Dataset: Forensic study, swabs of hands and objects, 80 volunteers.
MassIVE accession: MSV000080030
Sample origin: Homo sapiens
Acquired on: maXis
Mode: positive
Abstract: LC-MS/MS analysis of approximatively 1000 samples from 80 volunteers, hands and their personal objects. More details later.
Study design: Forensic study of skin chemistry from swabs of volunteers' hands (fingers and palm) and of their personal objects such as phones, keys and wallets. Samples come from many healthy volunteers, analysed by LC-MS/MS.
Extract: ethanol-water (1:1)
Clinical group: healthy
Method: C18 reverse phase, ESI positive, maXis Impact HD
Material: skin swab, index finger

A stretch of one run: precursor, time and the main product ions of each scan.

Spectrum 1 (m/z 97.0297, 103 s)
78.9951 / 1.00

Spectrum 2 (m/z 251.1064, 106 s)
107.9634 / 0.74
134.9769 / 0.78
155.0763 / 0.77
173.1268 / 0.70
175.1072 / 0.57
177.0910 / 0.87
181.0385 / 0.99
193.1200 / 0.57
207.9901 / 0.65
211.0170 / 0.70
229.0025 / 0.62
233.1848 / 0.91
235.1316 / 1.00
251.1057 / 0.83

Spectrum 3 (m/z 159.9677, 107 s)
95.0829 / 0.44
97.0625 / 0.36
97.9688 / 0.90
98.0698 / 0.32
113.9600 / 0.37
119.0839 / 0.37
125.9594 / 0.43
127.9708 / 0.47
140.9563 / 0.49
141.0890 / 0.14
141.9582 / 1.00
143.9982 / 0.46
144.0793 / 0.28
146.0353 / 0.36

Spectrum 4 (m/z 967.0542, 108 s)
299.1323 / 0.29
321.9261 / 0.45
347.9147 / 0.24
454.9204 / 0.21
560.8287 / 0.20
716.4573 / 0.27
789.9503 / 0.26
790.0005 / 0.23
792.2706 / 0.19
871.0568 / 0.18
903.0324 / 0.19
922.0076 / 1.00
922.9984 / 0.26
923.1672 / 0.18

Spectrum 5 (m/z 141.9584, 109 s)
82.0255 / 0.54
83.9722 / 0.13
84.9679 / 0.30
85.0640 / 0.41
97.9694 / 0.25
98.0697 / 0.28
107.0831 / 0.39
113.0958 / 0.24
113.9578 / 0.36
118.9602 / 0.38
125.0969 / 1.00
125.9660 / 0.20
131.9728 / 0.34

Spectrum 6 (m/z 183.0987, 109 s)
97.9728 / 0.76
113.9633 / 0.40
125.0261 / 0.33
125.9525 / 0.22
128.9868 / 0.23
141.9599 / 0.68
141.9870 / 0.27
147.1206 / 0.25
159.9677 / 0.69
161.0312 / 0.27
161.1549 / 0.23
165.0929 / 0.39
173.0705 / 0.27
183.0991 / 1.00

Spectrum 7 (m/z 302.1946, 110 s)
102.0925 / 0.46
117.0792 / 0.47
121.0944 / 0.51
137.0580 / 1.00
187.1117 / 0.48
201.0026 / 0.46
218.0744 / 0.41
228.0615 / 0.51
232.9295 / 0.44
233.0630 / 0.42
262.0379 / 0.56
272.9682 / 0.44
279.9355 / 0.51
302.1934 / 0.50

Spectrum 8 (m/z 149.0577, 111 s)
90.9723 / 0.71
95.0498 / 0.67
106.9658 / 0.92
118.0469 / 0.68
122.0183 / 1.00
126.0462 / 0.62
127.0167 / 0.93
132.0024 / 0.76
132.0184 / 0.61
134.9451 / 0.92
137.9957 / 0.78
141.0198 / 0.81
146.0303 / 0.78
149.0592 / 0.99

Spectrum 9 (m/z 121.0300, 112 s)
78.9827 / 0.84
79.0145 / 0.89
88.0238 / 0.67
97.0272 / 0.86
110.0220 / 1.00
113.0979 / 0.51
113.9642 / 0.39

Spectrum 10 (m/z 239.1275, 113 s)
89.0638 / 0.81
93.0738 / 0.85
105.0339 / 0.87
121.0945 / 1.00
137.1355 / 0.98
158.9545 / 0.66
176.9427 / 0.25
177.1040 / 0.79
181.0918 / 0.45
186.0366 / 0.82
197.9257 / 0.33
217.9895 / 0.45
221.1530 / 0.91
223.1382 / 0.66

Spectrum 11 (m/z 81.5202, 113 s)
79.0143 / 1.00

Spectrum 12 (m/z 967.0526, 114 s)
177.9781 / 0.44
246.9260 / 0.42
320.9210 / 0.31
408.3870 / 0.55
427.4329 / 0.33
463.0760 / 0.31
483.5309 / 0.40
488.4215 / 0.30
567.2399 / 0.32
710.4625 / 0.30
883.4977 / 0.32
922.0170 / 1.00
923.0110 / 0.32
924.0250 / 0.41

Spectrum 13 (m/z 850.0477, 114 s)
216.9458 / 0.30
227.9205 / 0.32
232.9235 / 0.30
305.0265 / 0.32
380.9328 / 0.34
451.9276 / 0.34
478.5258 / 0.36
543.9656 / 0.30
563.9765 / 0.30
615.6912 / 0.33
680.4258 / 0.32
731.5139 / 0.31
808.0048 / 1.00
809.0112 / 0.32

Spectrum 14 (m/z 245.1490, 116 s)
99.0763 / 0.61
119.9727 / 0.69
121.1054 / 0.76
132.0253 / 0.63
181.0436 / 0.94
198.9814 / 0.77
205.9565 / 0.82
209.1065 / 0.79
209.1957 / 1.00
209.9986 / 0.68
212.9559 / 0.81
216.1326 / 0.18
221.0052 / 0.60
222.9421 / 0.31

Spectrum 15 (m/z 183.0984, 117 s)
97.9684 / 0.31
97.9866 / 0.24
113.9629 / 0.51
114.9659 / 0.27
117.9801 / 0.24
125.9660 / 0.19
130.9995 / 0.20
141.9569 / 0.44
142.9576 / 0.20
159.9695 / 1.00
162.0029 / 0.19
165.0851 / 0.19
172.0794 / 0.23
183.0993 / 0.46

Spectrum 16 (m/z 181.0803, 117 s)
97.9649 / 0.69
111.9739 / 0.35
124.0575 / 0.43
136.9144 / 0.43
139.9573 / 0.45
141.0011 / 0.39
143.9933 / 0.50
150.0453 / 0.48
159.9662 / 1.00
163.0735 / 0.40
165.0956 / 0.35
172.0507 / 0.37
177.9890 / 0.39
181.0794 / 0.96

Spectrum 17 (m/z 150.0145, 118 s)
84.0105 / 0.61
86.9992 / 0.20
93.0719 / 0.16
99.0308 / 0.52
105.0747 / 0.56
123.0819 / 0.39
128.0177 / 0.38
132.0026 / 1.00
132.0231 / 0.38
136.9284 / 0.37
137.1076 / 0.28
138.1220 / 0.22
147.0363 / 0.49
150.0155 / 0.50

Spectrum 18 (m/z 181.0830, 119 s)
95.9883 / 0.51
97.9694 / 0.49
121.0333 / 0.55
123.0426 / 0.42
125.0567 / 0.43
131.0291 / 0.41
139.0791 / 0.51
141.9552 / 1.00
146.9857 / 0.52
157.9748 / 0.48
158.9745 / 0.40
159.9673 / 0.89
162.9796 / 0.43
165.0844 / 0.41

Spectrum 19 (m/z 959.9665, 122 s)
365.0624 / 0.89
368.0501 / 0.75
475.0534 / 0.54
481.8453 / 0.70
494.0038 / 0.60
501.5168 / 0.56
552.8077 / 0.76
622.4180 / 1.00
644.8245 / 0.69
657.9699 / 0.60
685.8140 / 0.70
761.0602 / 0.68
870.9338 / 0.64
941.0101 / 0.68

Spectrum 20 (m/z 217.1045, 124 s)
84.9587 / 0.48
93.0642 / 0.44
111.0377 / 0.43
125.0618 / 0.41
144.0792 / 0.48
149.0220 / 0.38
152.0389 / 0.50
155.0588 / 0.36
176.9321 / 0.49
183.1467 / 0.57
185.0239 / 0.32
189.0393 / 0.33
201.1070 / 0.40
217.1016 / 1.00

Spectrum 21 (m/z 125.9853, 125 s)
83.0259 / 0.16
84.9092 / 0.47
84.9604 / 1.00
103.0326 / 0.42
109.0565 / 0.33
124.0511 / 0.52
125.9815 / 0.38

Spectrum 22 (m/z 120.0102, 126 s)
83.0148 / 0.32
84.9568 / 1.00
88.0199 / 0.49
91.0728 / 0.17
97.0251 / 0.52
99.9805 / 0.16
113.9619 / 0.35

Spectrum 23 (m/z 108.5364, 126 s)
87.0029 / 0.94
89.5051 / 0.44
97.9831 / 0.35
98.0126 / 0.48
98.5109 / 1.00
106.5181 / 0.50

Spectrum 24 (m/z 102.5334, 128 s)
79.0166 / 0.71
84.9632 / 0.41
88.0233 / 0.29
88.0947 / 0.11
88.1078 / 0.13
97.0295 / 1.00
99.8734 / 0.19

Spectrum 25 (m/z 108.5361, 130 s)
87.0029 / 0.47
89.4469 / 0.36
95.5623 / 0.55
97.1624 / 0.22
97.9871 / 0.34
98.5101 / 1.00

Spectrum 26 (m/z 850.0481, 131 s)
237.9533 / 0.27
299.9324 / 0.39
319.9247 / 0.29
359.9319 / 0.25
389.0065 / 0.33
424.0982 / 0.26
522.5992 / 0.28
581.4941 / 0.34
584.7103 / 0.28
655.9623 / 0.40
695.9977 / 0.30
807.9952 / 1.00
809.0021 / 0.30
850.0518 / 0.38

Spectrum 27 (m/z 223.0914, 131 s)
89.0600 / 0.21
97.9654 / 0.22
123.0426 / 0.15
127.0683 / 0.16
141.9516 / 0.14
158.0510 / 0.18
178.9740 / 0.17
182.9612 / 0.18
189.1185 / 0.21
195.0056 / 0.16
199.9416 / 0.20
200.0147 / 0.15
204.9279 / 0.21
223.0914 / 1.00

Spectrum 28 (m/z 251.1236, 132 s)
100.0462 / 0.89
137.0982 / 1.00
151.0918 / 0.98
173.0508 / 0.74
192.9955 / 0.65
193.0811 / 0.85
194.0768 / 0.65
196.8811 / 0.67
199.1357 / 0.79
205.0531 / 0.91
215.1605 / 0.97
217.1098 / 0.98
221.1501 / 0.83
232.0779 / 0.74

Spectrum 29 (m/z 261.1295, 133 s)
86.1041 / 0.17
100.0482 / 0.17
104.0056 / 0.14
113.0578 / 0.15
123.1176 / 0.17
137.0587 / 0.16
178.9182 / 0.15
202.8955 / 0.14
205.1216 / 0.16
207.1365 / 0.14
221.0172 / 0.14
221.1502 / 0.14
252.9822 / 0.14
261.1288 / 1.00

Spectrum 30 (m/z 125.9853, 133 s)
81.0722 / 0.67
84.9581 / 1.00
93.0298 / 0.63
109.0692 / 0.20

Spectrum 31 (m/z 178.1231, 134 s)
92.0202 / 0.80
115.9785 / 0.65
119.0479 / 0.72
134.0592 / 0.61
150.0162 / 0.67
151.0308 / 0.69
152.0659 / 0.88
154.0555 / 0.93
154.9921 / 0.47
155.9935 / 0.78
159.9712 / 0.68
161.0289 / 0.66
161.0545 / 0.61
178.1259 / 1.00

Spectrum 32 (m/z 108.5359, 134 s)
79.0199 / 0.58
97.0331 / 0.41
98.5115 / 1.00
100.5400 / 0.40
107.0174 / 0.47

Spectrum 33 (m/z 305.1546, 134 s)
110.1034 / 0.26
126.0486 / 0.26
146.0113 / 0.23
151.0430 / 0.33
205.0020 / 0.31
213.0808 / 0.39
227.0692 / 0.26
231.0525 / 0.27
268.1261 / 0.24
269.0905 / 0.23
279.0717 / 0.35
283.0342 / 0.29
289.1131 / 0.25
305.1589 / 1.00

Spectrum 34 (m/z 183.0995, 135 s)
97.0645 / 0.49
97.9699 / 0.81
138.0461 / 0.40
139.1096 / 0.33
141.0861 / 0.38
149.0317 / 0.35
152.0340 / 0.33
159.0598 / 0.36
159.9671 / 0.77
160.0038 / 0.33
165.0912 / 0.83
171.1003 / 0.33
179.0219 / 0.33
183.0980 / 1.00

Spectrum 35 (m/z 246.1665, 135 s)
97.0253 / 0.31
115.0448 / 0.28
124.0834 / 0.28
132.0256 / 0.66
135.8813 / 0.27
140.9987 / 0.33
153.0849 / 0.26
184.0005 / 0.25
185.0375 / 0.31
189.0803 / 0.31
207.0134 / 0.24
222.9304 / 0.24
223.0847 / 0.28
246.1665 / 1.00

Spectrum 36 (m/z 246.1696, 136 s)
85.0259 / 0.67
104.0381 / 0.45
125.0574 / 0.48
132.0277 / 1.00
157.9661 / 0.45
174.0251 / 0.48
184.0060 / 0.50
187.0942 / 0.59
200.1311 / 0.52
203.0938 / 0.42
204.0440 / 0.59
205.0049 / 0.52
212.1359 / 0.48
217.0719 / 0.49

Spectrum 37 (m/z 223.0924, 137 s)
130.0096 / 0.12
132.0667 / 0.18
135.0878 / 0.11
139.0746 / 0.11
151.0309 / 0.11
179.0381 / 0.11
181.0573 / 0.14
188.1195 / 0.12
188.9957 / 0.15
191.0564 / 0.11
203.0203 / 0.11
203.0854 / 0.14
216.9724 / 0.14
223.0935 / 1.00

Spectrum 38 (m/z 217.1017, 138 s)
109.1045 / 0.35
111.0777 / 0.28
113.9834 / 0.35
123.0449 / 0.28
123.0786 / 0.60
141.0899 / 0.38
144.0840 / 0.85
173.0787 / 0.38
175.0862 / 0.34
176.0740 / 0.28
181.0836 / 0.48
183.0969 / 0.47
201.1079 / 0.67
217.1032 / 1.00

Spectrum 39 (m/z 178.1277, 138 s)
90.9555 / 0.70
97.9931 / 0.62
102.9643 / 0.63
105.0687 / 0.84
132.0004 / 0.60
136.0735 / 1.00
141.0909 / 0.82
147.0485 / 0.58
158.0587 / 0.92
161.0089 / 0.68
161.0795 / 0.81
167.0861 / 0.77
175.0626 / 0.74
176.0793 / 0.59

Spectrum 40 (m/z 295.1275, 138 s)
86.0950 / 0.31
120.0817 / 0.48
131.0452 / 0.28
158.0862 / 0.39
160.9962 / 0.29
166.0871 / 0.92
187.0903 / 0.26
189.0285 / 0.34
226.0311 / 0.36
237.0254 / 0.27
272.8374 / 0.32
285.0647 / 0.31
293.0985 / 0.31
295.1311 / 1.00

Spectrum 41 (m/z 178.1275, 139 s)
99.0724 / 1.00
115.9764 / 0.47
119.0527 / 0.67
123.0758 / 0.81
129.0390 / 0.69
130.9996 / 0.58
131.1043 / 0.54
132.0438 / 0.61
156.0507 / 0.56
158.0361 / 0.93
159.0724 / 0.76
161.1072 / 0.53
162.0092 / 0.45
167.0707 / 0.60

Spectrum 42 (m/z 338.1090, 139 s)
133.1104 / 0.55
204.8598 / 0.71
213.2260 / 0.64
223.0523 / 0.55
223.0909 / 0.53
249.0957 / 0.56
255.0417 / 0.67
263.1240 / 0.68
274.1194 / 0.61
275.1374 / 0.81
284.0017 / 0.61
320.2807 / 0.53
336.3113 / 0.72
338.1100 / 1.00

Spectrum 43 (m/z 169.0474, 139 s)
81.0687 / 0.51
93.0298 / 0.51
123.0784 / 0.43
133.9741 / 0.38
134.0225 / 0.48
134.0662 / 0.39
137.0216 / 0.38
141.0508 / 0.85
146.0618 / 0.42
149.1337 / 0.42
151.0746 / 0.47
154.0161 / 0.37
159.0423 / 0.52
169.0471 / 1.00

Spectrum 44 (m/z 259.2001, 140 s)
95.0467 / 0.22
99.0863 / 0.22
100.0384 / 0.19
139.0793 / 0.21
141.9754 / 0.19
142.1192 / 0.20
146.0431 / 0.21
156.1357 / 1.00
156.1620 / 0.31
157.1374 / 0.26
179.1045 / 0.21
199.0910 / 0.22
200.0852 / 0.24
209.0569 / 0.21

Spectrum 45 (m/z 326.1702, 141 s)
183.0286 / 0.19
184.0951 / 0.21
213.1506 / 0.20
249.1146 / 0.19
262.1516 / 0.35
263.1562 / 0.20
267.0662 / 0.22
280.1606 / 0.36
281.1721 / 0.23
283.1823 / 0.19
285.2721 / 0.20
286.0657 / 0.20
305.0893 / 0.21
326.1676 / 1.00

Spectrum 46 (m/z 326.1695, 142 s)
139.0490 / 0.14
148.0460 / 0.13
191.0155 / 0.15
191.0595 / 0.14
236.0168 / 0.15
248.0494 / 0.14
265.1539 / 0.14
280.1616 / 0.18
280.9318 / 0.16
281.1707 / 0.20
282.1749 / 0.17
283.1845 / 0.14
303.0827 / 0.19
326.1710 / 1.00

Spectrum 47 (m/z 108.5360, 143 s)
87.7520 / 0.08
89.5092 / 0.35
93.6676 / 0.08
98.0307 / 0.49
98.5135 / 1.00
98.6398 / 0.15

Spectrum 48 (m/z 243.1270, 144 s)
95.0909 / 0.54
121.0920 / 0.55
127.0328 / 0.58
129.0641 / 0.50
165.0882 / 0.50
171.0514 / 0.51
179.1022 / 0.57
181.1245 / 0.58
183.0882 / 0.55
183.1088 / 1.00
195.0673 / 0.55
197.1233 / 0.70
204.0700 / 0.50
209.9878 / 0.51

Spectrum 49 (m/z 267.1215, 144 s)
114.0834 / 0.27
123.0430 / 0.26
124.0151 / 0.34
125.0644 / 0.26
159.0828 / 0.28
166.0602 / 0.29
169.0812 / 0.29
222.1007 / 0.28
237.0595 / 0.25
240.1424 / 0.29
241.1384 / 0.31
249.1219 / 0.33
259.0676 / 0.33
267.1212 / 1.00

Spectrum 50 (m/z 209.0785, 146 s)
99.0447 / 0.58
112.0434 / 1.00
119.0492 / 0.65
119.0839 / 0.55
125.9874 / 0.69
149.0609 / 0.49
167.0609 / 0.68
187.0983 / 0.67
190.1123 / 0.59
192.8962 / 0.72
193.1254 / 0.60
197.1100 / 0.72
199.0292 / 0.79
207.0621 / 0.54

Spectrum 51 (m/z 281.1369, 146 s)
89.0602 / 0.27
95.0868 / 0.26
133.0850 / 0.49
151.0894 / 0.27
177.1077 / 0.29
193.0453 / 0.35
216.0363 / 0.30
226.0788 / 0.27
238.0393 / 0.28
244.0855 / 0.31
251.0887 / 0.28
265.1421 / 0.38
268.0620 / 0.49
281.1363 / 1.00

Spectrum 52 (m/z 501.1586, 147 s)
200.0795 / 0.22
203.7800 / 0.26
225.1173 / 0.23
249.0674 / 0.22
257.0870 / 0.23
273.1079 / 0.23
283.1212 / 0.25
283.1446 / 0.25
285.1608 / 0.30
296.0872 / 0.34
354.1347 / 0.23
376.1334 / 0.25
400.1696 / 0.23
501.1542 / 1.00

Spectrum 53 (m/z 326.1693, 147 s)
98.0167 / 0.21
124.0835 / 0.20
127.1469 / 0.24
135.0439 / 0.19
177.1122 / 0.30
221.9996 / 0.19
239.0619 / 0.19
265.1529 / 0.35
279.8961 / 0.24
280.1642 / 0.32
281.1638 / 0.34
283.1700 / 0.36
297.8035 / 0.19
326.1691 / 1.00

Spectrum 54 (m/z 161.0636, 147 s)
97.0645 / 0.17
97.9725 / 0.25
108.0337 / 0.23
114.0928 / 0.19
115.9978 / 0.18
117.0321 / 0.22
121.0399 / 0.22
126.0487 / 0.21
134.0179 / 0.21
139.0490 / 0.21
143.0714 / 0.21
144.0733 / 0.17
148.0530 / 0.20
161.0649 / 1.00

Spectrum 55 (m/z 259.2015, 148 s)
77.8702 / 0.05
86.9677 / 0.05
100.0384 / 0.04
146.0468 / 0.05
156.1376 / 1.00
157.1402 / 0.23
160.0769 / 0.06
175.0941 / 0.05
189.0203 / 0.05
203.0316 / 0.05
212.1534 / 0.05
225.1115 / 0.06
247.0856 / 0.05
259.2005 / 0.19

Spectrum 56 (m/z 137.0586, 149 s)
98.9735 / 0.07
107.0216 / 0.18
122.0327 / 0.16
137.0621 / 1.00

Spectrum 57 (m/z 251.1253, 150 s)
97.0254 / 0.35
117.0686 / 0.29
148.0482 / 0.29
151.1091 / 0.29
154.0556 / 0.32
165.0700 / 0.33
173.1347 / 0.30
189.0900 / 0.29
192.0689 / 0.31
206.1194 / 0.26
206.1565 / 0.25
228.0649 / 0.29
239.1510 / 0.35
251.1225 / 1.00

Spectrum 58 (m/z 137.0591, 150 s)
108.0502 / 0.21
137.0585 / 1.00

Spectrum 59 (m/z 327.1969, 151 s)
90.0628 / 0.35
97.9931 / 0.37
103.0531 / 0.32
120.0839 / 0.59
121.0618 / 0.35
177.1130 / 0.59
270.0698 / 0.35
277.0730 / 0.34
280.1023 / 0.33
280.1667 / 0.39
291.1211 / 0.34
325.1596 / 0.38
325.1811 / 0.40
327.1999 / 1.00

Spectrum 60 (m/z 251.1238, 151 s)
86.0950 / 0.10
92.8612 / 0.10
110.0723 / 0.10
153.0433 / 0.10
159.0124 / 0.10
161.0594 / 0.11
193.0808 / 0.10
205.0307 / 0.12
216.0599 / 0.12
233.1910 / 0.10
238.0856 / 0.13
241.1412 / 0.11
242.0836 / 0.12
251.1227 / 1.00

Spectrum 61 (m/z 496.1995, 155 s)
120.0772 / 0.45
185.0770 / 0.89
187.1417 / 0.57
211.0889 / 0.42
227.0897 / 0.65
251.1257 / 1.00
253.1212 / 0.42
280.9176 / 0.44
281.1376 / 0.52
317.1281 / 0.60
318.0677 / 0.42
373.1319 / 0.45
406.0963 / 0.45
406.1645 / 0.61

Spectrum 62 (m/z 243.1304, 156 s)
76.9503 / 0.40
86.0943 / 0.73
95.0475 / 0.43
100.0443 / 0.51
121.1033 / 0.45
143.1003 / 0.53
153.0456 / 0.45
153.0902 / 0.45
163.0305 / 0.44
167.1118 / 0.45
197.1302 / 1.00
198.1454 / 0.41
199.1078 / 0.43
243.1305 / 0.91

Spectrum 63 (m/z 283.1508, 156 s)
98.9735 / 0.19
101.0229 / 0.21
128.0338 / 0.18
139.1121 / 0.19
165.0750 / 0.24
169.0007 / 0.21
171.1030 / 0.24
202.1120 / 0.22
205.1276 / 0.21
209.1211 / 0.45
215.0849 / 0.19
223.0863 / 0.24
251.0918 / 0.25
283.1487 / 1.00

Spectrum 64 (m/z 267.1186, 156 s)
83.0530 / 0.38
107.0812 / 0.36
161.0971 / 0.30
171.0874 / 0.28
190.0794 / 0.32
199.0757 / 0.33
204.0497 / 0.31
207.0937 / 0.30
208.8510 / 0.37
217.0866 / 0.30
249.1148 / 0.83
250.1147 / 0.59
255.0957 / 0.35
267.1203 / 1.00

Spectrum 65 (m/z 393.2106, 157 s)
119.8510 / 0.09
183.0259 / 0.08
197.1297 / 0.07
209.0788 / 0.14
223.0939 / 0.07
226.1357 / 0.07
250.7552 / 0.08
261.0644 / 0.07
293.9432 / 0.07
327.1011 / 0.07
374.1469 / 0.07
375.1549 / 0.12
391.1718 / 0.08
393.2099 / 1.00

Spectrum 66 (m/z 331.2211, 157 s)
94.0584 / 0.08
97.1009 / 0.09
99.0428 / 0.09
125.0975 / 0.10
186.0721 / 0.09
210.1475 / 0.09
223.1177 / 0.09
228.1589 / 1.00
229.1658 / 0.15
250.1040 / 0.09
279.1849 / 0.09
286.2037 / 0.09
290.0605 / 0.10
331.2227 / 0.15

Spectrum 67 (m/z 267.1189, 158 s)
109.0963 / 0.31
137.0938 / 0.32
143.0790 / 0.34
145.0642 / 0.30
204.0640 / 0.31
221.1060 / 0.46
223.1385 / 0.29
231.0961 / 0.30
246.0774 / 0.32
249.1170 / 0.60
250.1134 / 0.51
251.1255 / 0.30
252.1137 / 0.37
267.1221 / 1.00

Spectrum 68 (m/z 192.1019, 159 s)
110.0743 / 0.18
121.0596 / 0.23
131.0133 / 0.13
140.0609 / 0.29
145.0665 / 0.22
149.9627 / 0.15
162.0042 / 0.14
167.9738 / 0.16
168.0434 / 0.17
168.9775 / 0.37
169.9583 / 0.20
171.1031 / 0.27
173.0396 / 0.30
192.0995 / 1.00

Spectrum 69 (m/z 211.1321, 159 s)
97.0704 / 0.54
105.0300 / 0.54
125.9817 / 0.52
135.0993 / 0.58
149.0585 / 0.51
153.0911 / 1.00
186.9598 / 0.55
188.0432 / 0.62
188.0704 / 0.55
191.0733 / 0.53
193.1200 / 0.86
200.0515 / 0.63
201.0734 / 0.60
211.1298 / 0.89

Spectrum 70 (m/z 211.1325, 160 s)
84.0907 / 0.51
95.0480 / 1.00
97.9893 / 0.53
111.0840 / 0.57
121.0641 / 0.52
133.0623 / 0.51
146.0403 / 0.75
153.0983 / 0.54
156.0607 / 0.75
167.0708 / 0.52
189.0040 / 0.50
195.1003 / 0.49
203.0770 / 0.55
211.1299 / 0.89

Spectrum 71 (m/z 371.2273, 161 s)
89.0605 / 0.39
129.1068 / 0.12
133.0844 / 0.36
153.0630 / 0.10
160.0921 / 0.10
177.1107 / 0.27
178.0659 / 0.12
178.1195 / 0.13
179.0743 / 0.15
195.1337 / 0.11
223.1474 / 0.11
239.0804 / 0.11
328.2599 / 0.10
371.2303 / 1.00

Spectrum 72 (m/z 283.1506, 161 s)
102.0667 / 0.57
125.0998 / 0.48
136.0855 / 0.51
141.0532 / 0.50
143.0838 / 0.54
153.0605 / 0.64
161.0998 / 0.52
166.0856 / 0.51
194.0748 / 0.47
201.1497 / 0.48
220.1524 / 0.48
227.0694 / 0.57
265.1393 / 1.00
267.1606 / 0.48

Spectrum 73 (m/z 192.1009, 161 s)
98.9538 / 0.17
126.0265 / 0.16
137.0263 / 0.18
139.1075 / 0.19
140.9777 / 0.16
154.9700 / 0.16
167.1119 / 0.20
167.9744 / 0.27
168.0615 / 0.16
168.9879 / 0.22
171.0564 / 0.20
172.0562 / 0.26
182.0725 / 0.23
192.0993 / 1.00

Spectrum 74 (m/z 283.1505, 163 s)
95.0480 / 0.17
135.0808 / 0.24
135.1140 / 0.31
153.0874 / 0.20
167.1066 / 0.17
179.1018 / 0.22
185.1078 / 0.17
189.1296 / 0.16
192.1184 / 0.18
223.1383 / 0.26
257.0998 / 0.23
259.1534 / 0.20
281.1327 / 0.16
283.1522 / 1.00

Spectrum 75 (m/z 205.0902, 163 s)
107.0421 / 0.21
107.0853 / 0.21
114.9766 / 0.25
123.0832 / 0.26
132.1031 / 0.28
141.0885 / 0.20
145.0952 / 0.24
165.0827 / 0.20
169.0861 / 0.34
173.0718 / 0.33
176.1108 / 0.25
187.0937 / 1.00
188.0898 / 0.41
205.0913 / 0.49

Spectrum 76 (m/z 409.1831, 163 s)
114.0901 / 0.55
124.0347 / 0.52
139.0605 / 0.60
163.0457 / 0.54
208.1391 / 0.57
230.1590 / 0.53
237.1140 / 0.67
278.1544 / 0.61
295.2737 / 0.57
305.1517 / 0.57
316.1317 / 0.69
368.0540 / 0.51
407.1852 / 1.00
409.1837 / 0.82

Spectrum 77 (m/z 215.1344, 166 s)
97.0978 / 0.40
107.0894 / 0.51
109.1004 / 0.40
137.0914 / 0.41
139.1027 / 0.40
154.1225 / 0.70
155.1264 / 0.49
172.1305 / 0.46
172.1578 / 0.46
179.1098 / 0.46
180.1009 / 0.43
181.1401 / 0.44
208.0818 / 0.49
215.1362 / 1.00

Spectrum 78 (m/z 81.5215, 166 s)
79.0169 / 1.00

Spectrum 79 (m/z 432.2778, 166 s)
133.0888 / 0.26
155.0664 / 0.23
167.0732 / 0.25
177.1134 / 0.21
187.0685 / 0.21
211.0661 / 0.21
237.0467 / 0.22
295.1030 / 0.22
323.1116 / 0.25
351.1223 / 0.22
387.1545 / 0.24
415.2535 / 1.00
415.3182 / 0.41
416.2568 / 0.31

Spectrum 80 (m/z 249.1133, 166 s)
97.1056 / 0.33
119.0449 / 0.31
150.0479 / 0.36
151.0333 / 0.33
164.0346 / 0.35
167.1025 / 0.35
182.1046 / 0.34
185.0782 / 0.45
207.0937 / 0.33
213.1177 / 0.45
214.1181 / 0.32
220.0372 / 0.39
231.1264 / 0.50
249.1154 / 1.00

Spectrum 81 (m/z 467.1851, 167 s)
125.0307 / 0.29
135.1154 / 0.30
183.0661 / 0.33
213.0634 / 0.28
237.1231 / 0.28
268.0577 / 0.28
270.0729 / 0.28
281.0645 / 0.31
343.1371 / 0.28
367.6651 / 0.29
368.1264 / 0.63
384.1328 / 0.32
456.7456 / 0.31
467.1811 / 1.00

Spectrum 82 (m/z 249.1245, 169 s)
95.0848 / 1.00
107.0523 / 0.57
157.0879 / 0.99
167.1040 / 0.62
169.0512 / 0.57
173.0901 / 0.61
179.0751 / 0.61
187.0780 / 0.56
193.0599 / 0.70
200.0879 / 0.60
220.0813 / 0.61
228.0707 / 0.61
230.1378 / 0.61
231.1184 / 0.66

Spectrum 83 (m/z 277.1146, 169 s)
84.0451 / 0.62
86.0987 / 0.61
115.0875 / 0.64
120.0811 / 1.00
122.1117 / 0.70
166.0897 / 0.98
178.0683 / 0.78
185.0280 / 0.73
186.0800 / 0.63
233.1228 / 0.65
234.7749 / 0.65
242.1730 / 0.66
260.1944 / 0.65
268.0577 / 0.70

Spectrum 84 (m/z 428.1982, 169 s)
81.0704 / 0.52
120.0664 / 0.49
139.0557 / 0.54
171.1055 / 0.48
182.0857 / 0.48
184.0737 / 0.58
209.1210 / 0.54
251.1926 / 0.54
285.1450 / 0.46
294.1781 / 0.48
338.1509 / 0.52
346.1632 / 0.54
426.2174 / 0.47
428.2025 / 1.00

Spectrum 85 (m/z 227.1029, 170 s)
105.0666 / 0.42
123.0757 / 0.42
137.1099 / 0.43
138.9292 / 0.51
143.9957 / 0.47
149.1458 / 0.42
156.9832 / 0.39
166.0930 / 0.50
170.0929 / 0.41
177.0485 / 0.53
205.0843 / 0.47
206.7561 / 0.61
220.1049 / 0.40
227.1056 / 1.00

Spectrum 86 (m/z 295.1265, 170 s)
103.0429 / 0.54
107.0523 / 0.58
121.0420 / 0.51
163.1091 / 0.50
187.1146 / 0.51
188.1384 / 0.56
201.0732 / 0.59
201.1240 / 0.49
231.0706 / 0.52
253.1213 / 0.49
263.1431 / 0.57
277.1149 / 1.00
278.1426 / 0.58
283.0776 / 0.52

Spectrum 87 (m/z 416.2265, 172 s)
94.9705 / 0.47
111.0483 / 0.44
159.0623 / 0.53
171.1394 / 0.45
195.0307 / 0.55
202.1032 / 0.90
216.1238 / 0.47
228.1292 / 0.44
239.0905 / 0.49
243.1144 / 0.43
263.0916 / 0.50
290.1077 / 0.63
382.2184 / 0.49
416.2265 / 1.00

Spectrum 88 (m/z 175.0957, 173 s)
83.0838 / 0.21
86.0653 / 0.24
106.9865 / 0.27
111.0817 / 1.00
116.1112 / 0.21
117.8722 / 0.28
129.1010 / 0.25
131.0428 / 0.23
139.0757 / 0.54
144.0840 / 0.25
157.0835 / 0.81
158.0871 / 0.38
159.0974 / 0.21
175.0958 / 0.72

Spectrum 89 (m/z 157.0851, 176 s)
83.0839 / 0.40
84.0911 / 0.36
95.0908 / 0.48
111.0826 / 0.39
113.0960 / 0.39
116.0150 / 0.39
126.0063 / 0.35
129.8759 / 0.41
133.0522 / 0.81
139.0372 / 0.34
146.0592 / 0.40
153.0236 / 0.34
155.0424 / 1.00
157.0883 / 0.51

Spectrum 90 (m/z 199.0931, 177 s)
107.0443 / 0.41
107.0874 / 0.44
137.9704 / 0.45
138.1035 / 0.48
155.0652 / 0.41
155.1284 / 0.47
164.0424 / 0.39
176.0118 / 0.61
176.9827 / 0.41
181.0894 / 0.46
182.1208 / 0.41
193.0428 / 0.41
196.1012 / 0.40
199.0923 / 1.00

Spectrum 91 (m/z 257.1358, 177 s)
86.0968 / 0.22
101.0610 / 0.22
115.0365 / 0.20
117.0838 / 0.19
125.0954 / 0.23
143.0196 / 0.23
162.0802 / 0.20
162.0979 / 0.20
163.0763 / 0.29
199.0568 / 0.20
217.0809 / 0.26
251.0619 / 0.20
252.9636 / 0.21
257.1347 / 1.00
